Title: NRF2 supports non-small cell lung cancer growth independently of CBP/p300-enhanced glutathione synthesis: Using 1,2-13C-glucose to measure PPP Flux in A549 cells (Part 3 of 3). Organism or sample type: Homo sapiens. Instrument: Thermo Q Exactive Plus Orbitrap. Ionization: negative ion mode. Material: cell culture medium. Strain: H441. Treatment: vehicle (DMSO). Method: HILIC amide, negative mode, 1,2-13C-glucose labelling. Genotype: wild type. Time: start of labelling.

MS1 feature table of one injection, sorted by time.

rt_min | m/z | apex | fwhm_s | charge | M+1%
7.13 | 116.968 | 7.7e4 | 8 | - | -
7.13 | 125.899 | 1.5e5 | 1 | - | -
7.14 | 76.969 | 1.2e5 | 3 | - | -
7.14 | 155.063 | 1.1e5 | 7 | - | -
7.14 | 274.141 | 7.5e4 | 5 | - | -
7.15 | 94.979 | 1.3e6 | 10 | - | -
7.15 | 172.964 | 8.0e4 | 9 | - | -
7.15 | 129.055 | 3.8e5 | 64 | - | -
7.15 | 125.899 | 1.8e5 | 1 | - | -
7.16 | 96.968 | 8.5e5 | 4 | - | -
7.17 | 154.995 | 1.0e5 | 13 | - | -
7.17 | 125.899 | 2.0e5 | 2 | - | -
7.18 | 154.938 | 1.1e5 | 4 | - | -
7.18 | 116.933 | 4.2e5 | 11 | - | -
7.18 | 172.884 | 7.3e4 | 5 | - | -
7.18 | 116.886 | 8.1e4 | 4 | - | -
7.20 | 76.969 | 1.3e5 | 2 | - | -
7.21 | 125.899 | 1.9e5 | 1 | - | -
7.21 | 60.031 | 1.5e5 | 4 | - | -
7.21 | 99.924 | 1.2e5 | 29 | - | -
7.22 | 155.063 | 1.1e5 | 4 | - | -
7.22 | 116.968 | 8.1e4 | 4 | - | -
7.22 | 60.019 | 2.0e5 | 3 | - | -
7.22 | 383.066 | 9.6e4 | 6 | - | -
7.23 | 125.899 | 2.0e5 | 2 | - | -
7.24 | 94.979 | 1.3e6 | 3 | - | -
7.24 | 76.968 | 1.2e5 | 2 | - | -
7.24 | 172.949 | 7.4e4 | 3 | - | -
7.24 | 116.933 | 4.1e5 | 4 | - | -
7.25 | 94.979 | 1.3e6 | 5 | - | -
7.26 | 60.019 | 1.8e5 | 2 | - | -
7.26 | 60.001 | 1.4e5 | 3 | - | -
7.26 | 137.026 | 9.4e4 | 2 | - | -
7.26 | 172.884 | 7.7e4 | 5 | - | -
7.26 | 125.899 | 1.6e5 | 2 | - | -
7.26 | 154.994 | 1.4e5 | 44 | - | -
7.26 | 172.949 | 8.3e4 | 2 | - | -
7.26 | 116.923 | 7.5e4 | 6 | - | -
7.29 | 116.933 | 4.3e5 | 4 | - | -
7.29 | 117.927 | 1.2e6 | 8 | - | -
7.29 | 61.019 | 1.6e5 | 3 | - | -
7.29 | 155.063 | 1.1e5 | 7 | - | -
7.29 | 116.968 | 7.9e4 | 4 | - | -
7.30 | 125.899 | 2.1e5 | 4 | - | -
7.30 | 116.923 | 7.5e4 | 3 | - | -
7.32 | 115.039 | 5.2e5 | 18 | - | -
7.33 | 117.927 | 1.1e6 | 3 | - | -
7.33 | 99.924 | 1.2e5 | 11 | - | -
7.34 | 60.001 | 1.4e5 | 6 | - | -
7.34 | 76.969 | 1.3e5 | 10 | - | -
7.34 | 202.026 | 9.3e4 | 10 | - | -
7.34 | 172.965 | 8.6e4 | 23 | - | -
7.35 | 125.899 | 2.0e5 | 2 | - | -
7.35 | 217.011 | 1.4e5 | 20 | - | -
7.37 | 137.026 | 1.0e5 | 7 | - | -
7.37 | 169.876 | 9.8e4 | 20 | - | -
7.37 | 172.883 | 7.8e4 | 8 | - | -
7.38 | 243.033 | 9.2e4 | 7 | - | -
7.39 | 125.899 | 2.0e5 | 3 | - | -
7.40 | 365.556 | 7.6e4 | 8 | - | -
7.42 | 117.927 | 1.2e6 | 5 | - | -
7.42 | 155.063 | 1.0e5 | 6 | - | -
7.43 | 116.968 | 8.3e4 | 5 | - | -
7.43 | 370.923 | 7.9e4 | 13 | - | -
7.44 | 125.899 | 2.1e5 | 4 | - | -
7.44 | 173.031 | 7.7e4 | 6 | - | -
7.45 | 136.990 | 4.9e5 | 17 | - | -
7.45 | 116.933 | 4.8e5 | 9 | - | -
7.46 | 60.019 | 2.8e5 | 2 | - | -
7.46 | 352.858 | 7.3e4 | 4 | - | -
7.47 | 142.019 | 3.0e5 | 9 | - | -
7.47 | 172.883 | 7.8e4 | 7 | - | -
7.47 | 125.899 | 1.7e5 | 2 | - | -
7.47 | 76.969 | 1.3e5 | 2 | - | -
7.47 | 60.031 | 9.2e4 | 2 | - | -
7.49 | 377.397 | 1.2e5 | 4 | - | -
7.50 | 116.933 | 4.8e5 | 3 | - | -
7.51 | 154.946 | 1.4e6 | 98 | - | -
7.51 | 94.979 | 1.4e6 | 6 | - | -
7.51 | 76.969 | 1.4e5 | 4 | - | -
7.51 | 197.997 | 7.5e4 | 10 | - | -
7.51 | 172.949 | 9.6e4 | 6 | - | -
7.51 | 116.923 | 9.2e4 | 3 | - | -
7.52 | 68.013 | 9.5e4 | 2 | - | -
7.52 | 383.317 | 7.3e4 | 5 | - | -
7.52 | 125.899 | 2.1e5 | 3 | - | -
7.54 | 117.927 | 1.2e6 | 3 | - | -
7.54 | 116.923 | 7.7e4 | 2 | - | -
7.55 | 94.979 | 1.4e6 | 14 | - | -
7.55 | 155.005 | 2.5e5 | 1 | - | -
7.55 | 155.063 | 1.1e5 | 7 | - | -
7.56 | 125.899 | 1.9e5 | 2 | - | -
7.56 | 172.949 | 7.4e4 | 3 | - | -
7.58 | 136.990 | 5.0e5 | 9 | - | -
7.58 | 116.933 | 4.9e5 | 5 | - | -
7.59 | 125.899 | 1.7e5 | 1 | - | -
7.59 | 173.031 | 7.3e4 | 7 | - | -
7.60 | 116.968 | 8.6e4 | 7 | - | -
7.60 | 117.927 | 1.2e6 | 4 | - | -
7.60 | 137.026 | 9.8e4 | 12 | - | -
7.61 | 125.899 | 1.6e5 | 1 | - | -
7.61 | 142.019 | 2.6e5 | 3 | - | -
7.61 | 76.969 | 1.1e5 | 3 | - | -
7.63 | 172.884 | 7.4e4 | 5 | - | -
7.64 | 377.396 | 9.9e4 | 5 | - | -
7.64 | 428.838 | 7.3e4 | 4 | - | -
7.65 | 142.019 | 2.5e5 | 1 | - | -
7.66 | 125.899 | 2.1e5 | 3 | - | -
7.67 | 116.933 | 4.9e5 | 4 | - | -
7.67 | 136.990 | 5.2e5 | 5 | - | -
7.68 | 117.927 | 1.2e6 | 2 | - | -
7.68 | 173.030 | 7.5e4 | 7 | - | -
7.68 | 116.923 | 8.0e4 | 2 | - | -
7.68 | 197.997 | 7.2e4 | 6 | - | -
7.69 | 125.899 | 1.7e5 | 1 | - | -
7.70 | 116.933 | 5.0e5 | 4 | - | -
7.71 | 142.019 | 2.6e5 | 6 | - | -
7.71 | 172.949 | 8.8e4 | 9 | - | -
7.71 | 116.923 | 7.9e4 | 3 | - | -
7.71 | 155.063 | 1.1e5 | 7 | - | -
7.71 | 116.968 | 9.3e4 | 6 | - | -
7.72 | 125.899 | 2.2e5 | 3 | - | -
7.72 | 76.969 | 1.2e5 | 3 | - | -
7.72 | 137.026 | 8.8e4 | 4 | - | -
7.72 | 136.990 | 4.8e5 | 2 | - | -
7.74 | 154.938 | 1.1e5 | 5 | - | -
7.74 | 172.883 | 7.3e4 | 6 | - | -
7.75 | 125.899 | 2.2e5 | 2 | - | -
7.75 | 117.927 | 1.2e6 | 3 | - | -
7.77 | 94.979 | 1.3e6 | 2 | - | -
7.78 | 125.899 | 1.8e5 | 1 | - | -
7.78 | 173.030 | 7.4e4 | 6 | - | -
7.78 | 117.927 | 1.2e6 | 3 | - | -
7.78 | 116.933 | 5.5e5 | 5 | - | -
7.78 | 155.063 | 1.2e5 | 7 | - | -
7.78 | 116.968 | 9.2e4 | 7 | - | -
7.78 | 172.949 | 8.5e4 | 8 | - | -
7.79 | 116.923 | 7.7e4 | 6 | - | -
7.80 | 125.899 | 2.4e5 | 2 | - | -
7.81 | 61.019 | 1.6e5 | 2 | - | -
7.82 | 96.976 | 1.0e5 | 2 | - | -
7.83 | 94.979 | 1.3e6 | 4 | - | -
7.83 | 142.019 | 2.5e5 | 5 | - | -
7.83 | 117.927 | 1.2e6 | 3 | - | -
7.85 | 142.019 | 3.0e5 | 3 | - | -
7.85 | 125.899 | 1.9e5 | 3 | - | -
7.86 | 94.979 | 1.3e6 | 3 | - | -
7.86 | 61.971 | 2.6e5 | 6 | - | -
7.86 | 169.876 | 1.1e5 | 21 | - | -
7.86 | 172.884 | 7.5e4 | 5 | - | -
7.87 | 125.899 | 1.9e5 | 2 | - | -
7.87 | 116.923 | 7.7e4 | 4 | - | -
7.88 | 250.025 | 8.3e4 | 5 | - | -
7.88 | 117.927 | 1.3e6 | 1 | - | -
7.90 | 142.019 | 2.6e5 | 2 | - | -
7.90 | 155.063 | 1.1e5 | 5 | - | -
7.90 | 116.968 | 8.6e4 | 5 | - | -
7.90 | 116.933 | 5.7e5 | 5 | - | -
7.90 | 125.899 | 2.5e5 | 3 | - | -
7.90 | 173.031 | 7.2e4 | 4 | - | -
7.91 | 117.927 | 1.2e6 | 4 | - | -
7.93 | 142.019 | 3.0e5 | 5 | - | -
7.94 | 61.971 | 2.6e5 | 4 | - | -
7.95 | 116.933 | 5.2e5 | 3 | - | -
7.96 | 125.899 | 2.6e5 | 4 | - | -
7.96 | 116.923 | 8.2e4 | 4 | - | -
7.97 | 60.014 | 1.0e5 | 4 | - | -
7.97 | 61.019 | 1.5e5 | 3 | - | -
